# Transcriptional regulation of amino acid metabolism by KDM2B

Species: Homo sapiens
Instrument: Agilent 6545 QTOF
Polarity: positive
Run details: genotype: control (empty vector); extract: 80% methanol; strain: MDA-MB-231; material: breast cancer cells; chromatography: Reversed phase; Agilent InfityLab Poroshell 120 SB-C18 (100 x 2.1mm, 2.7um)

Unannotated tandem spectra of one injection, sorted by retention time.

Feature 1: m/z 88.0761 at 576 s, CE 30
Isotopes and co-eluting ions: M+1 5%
88.076 100
72.999 3
71.069 1
70.066 27
69.901 2
69.071 1
60.082 1
56.051 1

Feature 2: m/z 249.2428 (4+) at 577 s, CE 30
603.560 6
602.563 4
577.543 6
576.547 14
490.436 5
465.425 8
464.418 24
358.845 10
358.342 20
351.300 2
325.282 2
315.291 3
306.419 3
305.890 3
302.783 6
302.279 12
253.011 2
245.722 3
204.137 4
161.097 8
155.073 3
141.147 7
140.144 100
121.066 2
118.151 3
109.102 2
95.086 4
84.082 3

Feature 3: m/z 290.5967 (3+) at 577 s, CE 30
618.515 4
617.524 6
592.506 5
591.510 16
590.527 4
480.385 4
479.379 19
478.394 3
366.263 2
365.831 5
310.270 2
309.763 4
273.134 4
255.123 8
227.128 8
213.114 3
195.101 4
171.102 3
169.087 13
167.107 3
155.108 2
141.147 10
140.144 100
127.076 4
123.080 3
101.060 3
97.065 3
71.469 3

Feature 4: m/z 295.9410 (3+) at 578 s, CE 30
615.535 4
590.527 5
589.524 12
575.507 7
558.505 2
557.508 7
477.403 9
463.384 6
445.374 7
365.334 3
364.839 7
364.283 2
281.912 2
268.902 7
254.888 4
250.895 7
236.878 4
141.147 9
140.144 100
84.082 2
71.141 3

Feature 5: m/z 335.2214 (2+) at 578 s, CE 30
397.298 4
317.094 26
307.112 23
220.042 7
218.068 8
217.064 100
193.124 4
189.070 30
177.111 8
174.375 3
173.081 22
157.959 4
157.087 4
134.413 3
133.086 30
131.071 3
124.562 3
119.735 3
116.071 6
115.076 3
113.060 5
102.068 9
101.060 5
91.055 5
89.060 35
88.076 4
80.055 5
60.784 3

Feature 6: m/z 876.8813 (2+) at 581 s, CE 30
1232.575 52
1104.392 25
945.465 21
944.446 18
926.429 21
797.382 47
785.284 22
714.344 50
686.349 24
601.260 40
468.132 28
454.196 100
371.117 28
357.142 27
354.178 17
353.106 24
339.165 18
289.150 41
284.088 29
256.092 20
242.076 24
232.131 18
231.098 25
227.066 44
199.071 26
175.108 91
172.072 26
129.103 61

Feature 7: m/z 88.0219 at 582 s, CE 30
72.999 10
70.066 100
69.071 8
68.050 3
56.051 4

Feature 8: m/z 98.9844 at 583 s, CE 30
98.984 100
83.086 1
80.974 1
72.045 1
71.050 1
70.066 1
58.896 1

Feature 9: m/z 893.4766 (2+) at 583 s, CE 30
1573.818 13
1567.806 17
1540.821 26
1539.861 24
1421.780 23
1420.747 28
1364.735 13
1363.725 15
1152.669 35
1151.669 58
1146.601 29
1145.607 57
1124.645 49
1123.644 100
1052.578 12
939.506 16
723.374 15
635.302 28
530.267 15
502.265 23
417.181 33
389.183 56
371.171 14
270.107 51
219.134 19
216.099 21
213.159 25
185.165 49

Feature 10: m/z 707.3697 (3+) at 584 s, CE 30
1378.743 15
1377.772 19
1198.651 17
935.481 14
914.484 17
516.226 18
424.261 12
403.145 16
385.138 23
370.379 12
290.099 37
272.088 16
255.809 11
251.140 14
242.151 17
201.087 23
194.575 11
183.145 11
180.101 100
163.916 11
157.061 13

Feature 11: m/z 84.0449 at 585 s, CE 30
84.045 100
71.953 1
56.965 1
56.050 19
55.055 20
53.039 1

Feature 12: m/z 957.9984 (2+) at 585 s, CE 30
1567.795 19
1540.829 19
1539.870 35
1420.756 33
1363.717 18
1275.666 43
1274.617 60
1152.668 31
1151.667 65
1125.649 18
1124.648 59
1123.648 100
1052.578 19
939.510 20
927.473 17
764.340 22
723.375 19
502.265 19
429.211 18
417.182 31
389.183 48
270.106 41
235.092 46
216.096 28
213.159 26
201.122 17
185.165 41
148.060 18
